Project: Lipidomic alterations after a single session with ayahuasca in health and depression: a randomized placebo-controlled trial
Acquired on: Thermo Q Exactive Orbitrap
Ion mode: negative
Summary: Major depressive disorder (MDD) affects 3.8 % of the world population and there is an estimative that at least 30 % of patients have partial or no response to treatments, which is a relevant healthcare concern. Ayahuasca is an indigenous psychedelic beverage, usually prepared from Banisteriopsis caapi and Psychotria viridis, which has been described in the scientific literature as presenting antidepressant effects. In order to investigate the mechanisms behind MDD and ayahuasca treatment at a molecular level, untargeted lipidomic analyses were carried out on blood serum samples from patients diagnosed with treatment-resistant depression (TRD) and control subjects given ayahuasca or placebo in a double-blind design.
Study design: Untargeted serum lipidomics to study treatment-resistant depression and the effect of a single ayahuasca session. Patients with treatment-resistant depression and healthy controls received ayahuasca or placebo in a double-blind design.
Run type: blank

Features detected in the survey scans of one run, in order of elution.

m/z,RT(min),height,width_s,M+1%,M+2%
576.314,1.51,1.5e5,4,-,-
559.325,1.51,1.3e5,4,-,-
395.190,1.51,1.3e5,5,-,-
1077.523,1.51,1.2e5,6,75,-
123.056,1.52,8.5e4,12,-,-
141.012,1.54,3.6e5,19,-,-
817.201,1.54,1.7e5,4,-,-
499.172,1.55,3.3e5,5,-,-
431.184,1.55,3.1e5,5,26,-
355.168,1.55,1.2e5,5,-,-
172.950,1.55,8.3e4,11,-,-
385.179,1.56,8.8e4,3,-,-
371.171,1.57,7.1e4,29,-,-
293.125,1.59,3.8e5,5,-,-
197.118,1.59,8.0e4,29,-,-
131.061,1.59,7.5e4,80,-,-
165.056,1.59,7.3e4,6,-,-
408.879,1.60,9.2e4,8,-,-
225.113,1.60,7.8e4,44,-,-
294.943,1.60,7.7e4,22,-,-
290.169,1.61,7.2e4,21,-,-
172.965,1.62,8.2e4,10,-,-
146.960,1.63,1.3e5,11,-,-
575.286,1.63,8.9e4,5,-,-
141.012,1.66,3.3e5,25,-,-
125.900,1.66,9.9e4,13,-,-
689.177,1.67,8.6e4,10,-,-
140.972,1.70,1.8e5,21,-,-
229.144,1.70,7.3e4,75,-,-
251.148,1.71,7.5e4,68,-,-
753.189,1.72,1.5e5,10,-,-
172.966,1.72,8.0e4,15,-,-
319.213,1.72,7.2e4,4,-,-
859.529,1.73,1.1e5,6,60,-
207.046,1.73,8.8e4,5,-,-
424.856,1.73,7.6e4,13,-,-
373.898,1.74,1.7e5,19,-,-
172.106,1.74,8.2e4,28,-,-
253.144,1.76,7.6e4,60,-,-
125.900,1.77,1.2e5,10,-,-
214.969,1.77,8.8e4,45,-,-
375.202,1.78,7.0e4,11,-,-
334.897,1.81,2.0e5,22,-,-
817.202,1.81,1.4e5,8,-,-
561.307,1.82,1.2e5,9,-,-
239.096,1.82,6.7e4,19,-,-
469.886,1.83,1.5e5,20,-,-
378.059,1.86,7.2e4,30,-,-
146.960,1.87,1.3e5,13,-,-
355.140,1.88,1.3e5,5,-,-
881.214,1.88,1.2e5,8,-,-
230.028,1.89,1.4e5,7,-,-
234.976,1.89,1.2e5,28,-,-
125.900,1.89,8.1e4,10,-,-
440.949,1.89,7.6e4,9,-,-
285.207,1.89,6.9e4,98,-,-
478.934,1.91,1.6e5,8,-,-
306.027,1.91,1.6e5,10,-,-
291.008,1.91,1.5e5,7,-,-
403.000,1.91,1.3e5,6,-,-
469.029,1.91,9.3e4,8,-,-
397.931,1.91,9.2e4,20,-,-
475.854,1.91,6.7e4,36,-,-
141.011,1.92,4.4e5,13,-,-
141.062,1.92,2.2e5,13,-,-
358.946,1.92,2.1e5,6,-,-
197.963,1.92,2.0e5,7,-,-
500.916,1.92,9.7e4,6,-,-
373.011,1.92,8.4e4,7,-,-
945.226,1.94,1.1e5,7,-,-
319.034,1.94,7.1e4,23,-,-
381.210,1.96,2.1e5,5,-,-
361.187,1.97,6.8e4,28,-,-
231.175,1.98,2.1e5,7,-,-
234.158,1.99,2.0e5,10,-,-
140.973,1.99,1.8e5,13,-,-
125.900,2.03,9.5e4,7,-,-
247.170,2.04,2.2e5,5,-,-
146.972,2.05,1.4e5,19,-,-
172.966,2.05,8.2e4,11,-,-
123.056,2.05,6.8e4,28,-,-
382.942,2.05,6.8e4,25,-,-
697.474,2.07,9.7e4,6,-,-
172.950,2.09,8.1e4,43,-,-
350.850,2.09,6.8e4,72,-,-
270.926,2.10,7.5e4,27,-,-
125.900,2.13,6.8e4,9,-,-
146.972,2.15,1.1e5,11,-,-
376.944,2.15,7.1e4,54,-,-
228.205,2.19,2.2e5,8,-,-
352.857,2.20,8.1e4,22,-,-
516.810,2.23,7.2e4,11,-,-
125.900,2.24,8.3e4,12,-,-
284.991,2.25,7.2e4,98,-,-
408.879,2.25,7.1e4,16,-,-
146.972,2.28,1.0e5,4,-,-
112.002,2.29,8.5e4,51,-,-
339.290,2.29,7.9e4,85,-,-
415.234,2.30,6.7e4,59,-,-
755.516,2.31,7.2e4,7,-,-
589.339,2.33,1.1e5,7,46,-
172.950,2.33,7.8e4,10,-,-
127.077,2.36,7.9e4,91,-,-
146.972,2.38,1.0e5,15,-,-
436.858,2.41,8.5e4,44,-,-
141.011,2.43,3.1e5,25,-,-
172.950,2.43,7.7e4,59,-,-
192.959,2.43,7.2e4,36,-,-
141.061,2.44,1.3e5,12,-,-
172.966,2.44,8.7e4,5,-,-
146.960,2.46,1.2e5,11,-,-
215.165,2.49,7.7e4,24,-,-
628.746,2.49,7.6e4,19,-,-
392.851,2.49,7.1e4,89,-,-
410.162,2.51,7.7e4,28,-,-
573.805,2.54,6.9e4,56,-,-
332.884,2.55,1.3e5,132,-,-
543.284,2.55,8.7e4,118,-,-
140.973,2.57,1.4e5,24,-,-
146.960,2.57,1.1e5,4,-,-
136.936,2.57,7.2e4,65,-,-
367.886,2.59,7.0e4,19,-,-
125.900,2.60,8.6e4,19,-,-
433.317,2.60,7.7e4,4,-,-
291.197,2.60,6.7e4,5,-,-
813.559,2.61,8.9e4,7,-,-
116.080,2.61,6.9e4,45,-,-
123.056,2.62,6.8e4,32,-,-
129.019,2.65,1.0e5,80,-,-
435.861,2.66,1.4e5,71,-,-
215.165,2.69,6.7e4,42,-,-
141.063,2.70,1.2e5,5,-,-
125.900,2.71,7.8e4,7,-,-
818.584,2.72,1.2e5,7,-,-
540.322,2.72,8.5e4,21,-,-
172.966,2.72,8.4e4,8,-,-
452.294,2.72,8.3e4,19,-,-
339.290,2.72,7.7e4,45,-,-
223.798,2.72,7.3e4,4,-,-
146.972,2.74,1.2e5,35,-,-
314.873,2.75,1.1e5,65,-,-
448.846,2.75,1.0e5,76,-,-
452.873,2.75,8.7e4,102,-,-
131.035,2.76,7.2e4,80,-,-
431.301,2.77,1.5e5,6,-,-
175.098,2.78,9.1e4,162,-,-
431.229,2.78,8.2e4,64,-,-
141.026,2.78,7.8e4,82,-,-
140.973,2.80,1.4e5,13,-,-
494.828,2.81,1.1e5,62,-,-
467.312,2.82,1.7e5,13,-,-
470.828,2.82,9.0e4,54,-,-
125.900,2.82,8.6e4,13,-,-
271.119,2.82,8.0e4,58,-,-
475.854,2.83,6.8e4,19,-,-
173.046,2.85,7.4e4,60,-,-
508.813,2.86,1.3e5,62,-,-
171.066,2.86,7.0e4,74,-,-
141.011,2.87,3.0e5,16,-,-
140.974,2.87,1.0e5,4,-,-
430.836,2.90,1.9e5,84,-,-
871.600,2.90,7.9e4,12,-,-
512.839,2.91,1.4e5,74,-,-
279.918,2.92,2.4e5,5,-,-
572.806,2.92,1.4e5,74,-,-
141.063,2.93,1.1e5,4,-,-
172.950,2.93,7.0e4,4,-,-
141.012,2.95,2.8e5,27,-,-
358.951,2.95,7.1e4,6,-,-
146.961,2.97,9.5e4,4,-,-
294.943,2.97,7.0e4,78,-,-
172.966,2.97,6.8e4,5,-,-
372.865,2.98,1.7e5,74,-,-
141.061,3.00,1.3e5,37,-,-
358.946,3.00,6.9e4,4,-,-
229.144,3.00,6.9e4,28,-,-
251.148,3.00,6.7e4,30,-,-
312.899,3.01,2.8e5,163,-,-
371.868,3.01,2.1e5,140,-,-
299.150,3.01,8.1e4,127,-,-
274.880,3.03,7.8e4,80,-,-
140.972,3.06,1.2e5,29,-,-
444.864,3.08,9.8e4,20,-,-
213.113,3.08,7.1e4,16,-,-
257.103,3.08,6.9e4,93,-,-
371.171,3.08,6.8e4,33,-,-
348.276,3.09,3.4e5,25,-,-
146.960,3.09,1.2e5,18,-,-
358.952,3.09,8.8e4,32,-,-
257.140,3.09,8.7e4,117,-,-
147.014,3.09,6.7e4,8,-,-
293.891,3.11,3.7e5,116,-,-
165.019,3.11,8.9e4,35,-,-
148.970,3.12,2.6e5,155,-,-
188.898,3.12,2.0e5,139,-,-
467.312,3.12,1.5e5,10,-,-
431.835,3.12,7.4e4,30,-,-
167.071,3.12,6.9e4,11,-,-
146.919,3.12,6.9e4,83,-,-
267.233,3.13,6.9e4,14,-,-
